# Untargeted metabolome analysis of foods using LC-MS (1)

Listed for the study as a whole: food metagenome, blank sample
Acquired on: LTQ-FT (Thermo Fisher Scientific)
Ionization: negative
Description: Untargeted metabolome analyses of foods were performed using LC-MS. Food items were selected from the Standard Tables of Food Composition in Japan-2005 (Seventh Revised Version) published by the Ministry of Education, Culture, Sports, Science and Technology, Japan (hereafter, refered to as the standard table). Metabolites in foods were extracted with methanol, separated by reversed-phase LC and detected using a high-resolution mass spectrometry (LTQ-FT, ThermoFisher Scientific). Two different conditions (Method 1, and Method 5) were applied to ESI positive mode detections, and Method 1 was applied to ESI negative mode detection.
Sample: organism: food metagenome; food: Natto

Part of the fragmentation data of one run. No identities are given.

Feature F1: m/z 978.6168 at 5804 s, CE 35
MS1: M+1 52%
339.3087  6.2% / 452.3885  5.4% / 650.5485  16.8% / 651.5815  8.9% / 942.6438  14.7% / 943.7093  6.6% / 960.6443  100.0% / 961.6839  46.7%

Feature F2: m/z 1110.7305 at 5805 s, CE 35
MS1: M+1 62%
339.2778  15.3% / 452.3778  21.4% / 453.4780  4.8% / 696.5361  23.9% / 697.5374  7.3% / 908.4973  10.8% / 926.6285  6.4% / 1074.6902  4.3% / 1092.6245  100.0% / 1093.7341  49.4%

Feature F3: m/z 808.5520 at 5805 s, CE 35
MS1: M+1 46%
279.2629  100.0% / 528.4178  4.9% / 546.4150  14.2%

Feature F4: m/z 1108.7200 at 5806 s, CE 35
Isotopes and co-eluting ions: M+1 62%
339.2488  14.5% / 452.3529  22.8% / 512.3472  4.1% / 696.5316  29.5% / 906.4697  12.3% / 924.5557  6.7% / 1072.6000  5.5% / 1090.5889  100.0%

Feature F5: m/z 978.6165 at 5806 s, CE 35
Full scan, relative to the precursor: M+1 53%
339.2762  5.3% / 452.3870  5.5% / 650.5659  17.1% / 651.5498  7.9% / 942.6071  12.3% / 943.6018  6.5% / 960.5854  100.0% / 961.6082  48.9%

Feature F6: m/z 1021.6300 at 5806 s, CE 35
452.4849  6.6% / 470.3976  4.8% / 693.4584  5.2% / 762.5717  8.5% / 763.5750  9.9% / 780.5098  60.3% / 781.5045  94.2% / 791.4747  4.3% / 798.4916  24.0% / 799.5892  36.9% / 808.5601  4.8% / 985.6604  5.9% / 1002.7732  43.8% / 1003.7129  100.0%

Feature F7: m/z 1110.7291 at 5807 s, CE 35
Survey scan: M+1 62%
339.2565  15.1% / 452.3667  25.2% / 453.4793  5.3% / 696.5472  24.0% / 697.5171  10.3% / 908.5665  11.6% / 909.6565  4.8% / 926.5835  7.5% / 1074.6492  4.0% / 1092.6541  100.0% / 1093.7126  53.5%

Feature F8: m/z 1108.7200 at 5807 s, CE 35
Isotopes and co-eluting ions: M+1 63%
339.2647  11.5% / 452.3884  21.8% / 696.5349  24.5% / 906.5591  10.6% / 924.6508  5.9% / 1090.5658  100.0%

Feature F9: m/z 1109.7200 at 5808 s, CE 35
339.2644  16.0% / 452.3739  22.1% / 453.4590  4.6% / 696.5527  26.4% / 697.7056  7.9% / 906.4918  10.6% / 924.5171  4.6% / 1090.5903  100.0% / 1091.6206  50.3%

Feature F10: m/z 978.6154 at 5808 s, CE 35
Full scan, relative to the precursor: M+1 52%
339.3287  5.5% / 452.4093  5.7% / 650.5438  17.6% / 651.5353  7.7% / 942.6392  13.8% / 943.6816  7.8% / 960.6435  100.0% / 961.6813  47.4%

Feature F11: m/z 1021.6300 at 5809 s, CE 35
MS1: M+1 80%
452.3538  5.5% / 470.3277  5.0% / 692.5505  4.1% / 762.5013  9.9% / 763.5499  8.2% / 780.5174  100.0% / 781.5932  80.8% / 798.5096  49.7% / 799.4999  38.1% / 984.6169  4.4% / 985.4938  4.5% / 1002.6113  70.5% / 1003.5969  99.5%

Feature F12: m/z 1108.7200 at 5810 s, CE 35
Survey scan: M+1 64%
339.2185  12.6% / 452.3379  23.5% / 696.5026  27.4% / 906.4940  12.5% / 924.6038  5.2% / 1072.5061  5.0% / 1090.6465  100.0%
